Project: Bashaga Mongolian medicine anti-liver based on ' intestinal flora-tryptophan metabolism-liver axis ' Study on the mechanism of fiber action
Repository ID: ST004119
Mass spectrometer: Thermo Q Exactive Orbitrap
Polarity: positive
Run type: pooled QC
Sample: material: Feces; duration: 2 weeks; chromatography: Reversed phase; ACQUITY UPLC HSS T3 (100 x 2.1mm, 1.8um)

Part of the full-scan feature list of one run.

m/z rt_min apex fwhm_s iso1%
254.1501 2.56 3.0e5 29 -
355.1869 2.60 2.1e6 13 -
212.0921 2.60 1.7e6 19 -
245.1501 2.60 1.7e6 17 -
194.0816 2.60 1.2e6 13 -
148.0396 2.60 1.1e6 15 -
275.1240 2.60 9.1e5 13 -
310.1765 2.60 8.9e5 15 -
260.1497 2.60 8.9e5 13 -
269.1137 2.60 8.5e5 15 -
142.0865 2.60 8.4e5 13 -
216.1346 2.60 8.1e5 13 -
354.2028 2.60 7.7e5 15 -
183.1132 2.60 6.8e5 17 -
266.1251 2.60 6.6e5 10 -
282.1454 2.60 6.6e5 19 -
169.0975 2.60 6.2e5 21 -
230.1028 2.60 5.4e5 19 -
312.1555 2.60 5.0e5 19 -
312.1920 2.60 4.9e5 23 -
222.1127 2.60 4.6e5 32 -
294.1816 2.60 4.5e5 19 -
193.0976 2.60 4.4e5 19 -
212.1284 2.60 3.2e5 25 -
297.1449 2.63 1.9e6 21 -
228.1347 2.63 1.7e6 15 -
254.1391 2.63 1.4e6 11 -
513.3080 2.63 1.1e6 8 -
184.1084 2.63 8.8e5 15 -
327.1919 2.63 6.5e5 25 -
318.2026 2.63 6.3e5 8 -
353.1710 2.63 4.8e5 19 -
114.0668 2.63 3.6e5 40 -
302.1714 2.63 3.1e5 13 -
310.1400 2.63 2.9e5 17 -
251.1394 2.67 2.3e6 19 -
281.1500 2.67 2.2e6 17 18
167.0567 2.67 1.9e6 6 -
253.1550 2.67 1.5e6 17 -
181.1339 2.67 1.1e6 8 -
595.2769 2.67 1.1e6 8 -
354.1521 2.67 1.1e6 8 -
280.1659 2.67 1.0e6 11 -
231.1457 2.67 9.6e5 17 -
234.1241 2.67 9.0e5 13 -
288.1921 2.67 8.7e5 17 -
154.0865 2.67 8.5e5 15 -
272.1608 2.67 8.3e5 19 -
270.1452 2.67 8.0e5 21 -
241.1549 2.67 7.9e5 23 -
371.1930 2.67 7.0e5 11 -
279.1016 2.67 6.3e5 13 -
332.1818 2.67 6.1e5 13 -
323.1605 2.67 6.1e5 21 -
337.1760 2.67 5.6e5 32 -
162.1128 2.67 5.1e5 8 -
479.1875 2.67 4.5e5 15 -
382.1976 2.67 4.3e5 32 -
213.0873 2.67 3.5e5 11 -
281.1137 2.67 3.5e5 15 -
244.1659 2.67 3.3e5 15 -
248.1145 2.70 2.2e6 11 -
208.1336 2.70 1.6e6 8 -
360.2135 2.70 1.4e6 15 -
252.1233 2.70 1.3e6 19 -
200.0922 2.70 9.8e5 13 -
343.1868 2.70 9.5e5 27 -
295.1293 2.70 9.2e5 11 -
346.1976 2.70 8.5e5 13 -
329.1823 2.70 8.3e5 19 -
266.1389 2.70 7.7e5 23 -
259.1656 2.70 7.5e5 21 -
213.1601 2.70 6.3e5 17 -
206.1181 2.70 6.1e5 8 -
101.0604 2.70 6.1e5 8 -
350.1715 2.70 5.8e5 15 -
344.1817 2.70 5.6e5 21 -
114.9646 2.70 5.2e5 48 -
341.1823 2.70 5.1e5 11 -
282.1816 2.70 4.9e5 19 -
238.1440 2.70 4.7e5 15 -
180.9901 2.70 4.7e5 51 -
289.1761 2.70 4.4e5 27 -
214.1078 2.70 4.4e5 29 -
311.1242 2.70 4.1e5 21 -
315.1918 2.70 3.4e5 15 -
199.1809 2.70 2.5e5 19 -
334.1405 2.70 2.1e5 17 -
260.1609 2.74 2.0e6 11 -
243.1343 2.74 1.6e6 17 -
355.1980 2.74 1.3e6 8 -
148.1124 2.74 1.1e6 13 -
242.1502 2.74 1.1e6 11 -
199.1444 2.74 8.1e5 21 -
511.2926 2.74 7.8e5 8 -
338.1713 2.74 6.3e5 15 -
301.1761 2.74 5.9e5 23 -
125.9646 2.74 5.6e5 66 -
228.1235 2.74 5.6e5 32 -
358.1975 2.74 5.4e5 13 -
355.1504 2.74 4.8e5 17 -
325.1399 2.74 4.5e5 27 -
221.0922 2.74 4.3e5 11 -
173.1289 2.74 4.3e5 23 -
294.1341 2.74 4.0e5 13 -
112.9673 2.74 4.0e5 55 -
260.1134 2.74 4.0e5 8 -
258.1342 2.74 3.9e5 36 -
307.1294 2.74 3.3e5 23 -
180.0659 2.74 3.2e5 21 -
224.0557 2.74 3.1e5 8 -
164.1074 2.74 3.1e5 8 -
154.0502 2.77 2.2e6 11 -
202.1078 2.77 1.5e6 13 -
347.1690 2.77 1.4e6 6 -
111.9689 2.77 1.2e6 63 -
184.0972 2.77 1.2e6 11 -
237.1237 2.77 1.1e6 31 -
218.0928 2.77 1.0e6 11 -
302.1392 2.77 9.4e5 6 -
253.1187 2.77 9.1e5 29 -
299.1718 2.77 8.3e5 11 -
110.5222 2.77 8.1e5 13 -
219.1132 2.77 7.2e5 13 -
293.1499 2.77 6.6e5 21 -
233.1288 2.77 6.4e5 13 -
235.1444 2.77 5.4e5 25 -
362.2077 2.77 5.3e5 11 -
362.1715 2.77 5.2e5 11 -
178.9910 2.77 5.2e5 110 -
389.2035 2.77 5.0e5 17 -
236.1283 2.77 4.5e5 17 -
295.2020 2.77 4.2e5 11 -
317.1823 2.77 4.0e5 23 -
330.2027 2.77 3.7e5 23 -
343.1981 2.77 3.6e5 17 -
296.1973 2.77 2.9e5 25 -
254.1027 2.81 2.1e6 13 -
116.0711 2.81 2.1e6 34 -
171.9933 2.81 1.5e6 59 -
339.1919 2.81 1.1e6 11 -
216.1235 2.81 9.9e5 15 -
246.0801 2.81 8.7e5 6 -
314.2078 2.81 8.4e5 11 -
140.0709 2.81 8.0e5 29 -
211.1445 2.81 6.5e5 13 -
280.1548 2.81 6.2e5 11 -
257.1864 2.81 6.1e5 9 -
325.1509 2.81 5.8e5 9 -
199.9757 2.81 5.7e5 44 -
156.1023 2.81 5.2e5 19 -
290.1715 2.81 4.9e5 23 -
130.0655 2.81 4.9e5 21 -
255.1706 2.81 4.6e5 23 -
292.1296 2.81 4.3e5 11 -
183.0768 2.81 3.9e5 9 -
352.1869 2.81 3.7e5 28 -
204.1598 2.81 3.6e5 15 -
250.2018 2.81 3.3e5 17 -
131.9302 2.81 3.1e5 25 -
541.3393 2.84 2.2e6 9 -
304.1870 2.84 1.2e6 11 -
303.0067 2.84 9.6e5 9 -
281.1863 2.84 8.7e5 11 -
274.1766 2.84 7.2e5 11 -
374.2289 2.84 6.0e5 11 -
357.2134 2.84 5.1e5 9 -
172.0971 2.84 5.0e5 34 -
264.1598 2.84 4.6e5 15 -
340.1871 2.84 4.2e5 27 -
284.1496 2.84 4.2e5 36 -
294.1453 2.84 3.8e5 36 -
250.1440 2.84 3.8e5 23 -
380.1820 2.84 2.5e5 23 -
230.0486 2.88 1.7e6 6 -
324.2174 2.88 1.5e6 9 -
305.1711 2.88 1.4e6 11 -
245.1613 2.88 9.8e5 9 -
319.1516 2.88 7.8e5 9 -
313.1399 2.88 6.7e5 27 -
105.0705 2.88 6.7e5 6 -
305.1500 2.88 6.2e5 23 -
381.2278 2.88 4.9e5 17 -
183.1020 2.88 4.7e5 19 -
291.1342 2.88 4.2e5 30 -
316.1870 2.88 4.1e5 23 -
307.1658 2.88 4.1e5 28 -
328.1870 2.88 4.0e5 36 -
235.1080 2.88 3.7e5 25 -
351.1920 2.88 3.7e5 19 -
324.1558 2.88 3.5e5 21 -
367.1502 2.88 3.1e5 9 -
277.1551 2.88 3.0e5 13 -
363.1917 2.88 3.0e5 21 -
396.2138 2.88 2.8e5 15 -
227.1757 2.88 2.6e5 23 -
209.0925 2.88 2.2e5 15 -
319.1657 2.91 2.2e6 11 -
146.0604 2.91 1.9e6 11 -
248.1496 2.91 1.8e6 9 -
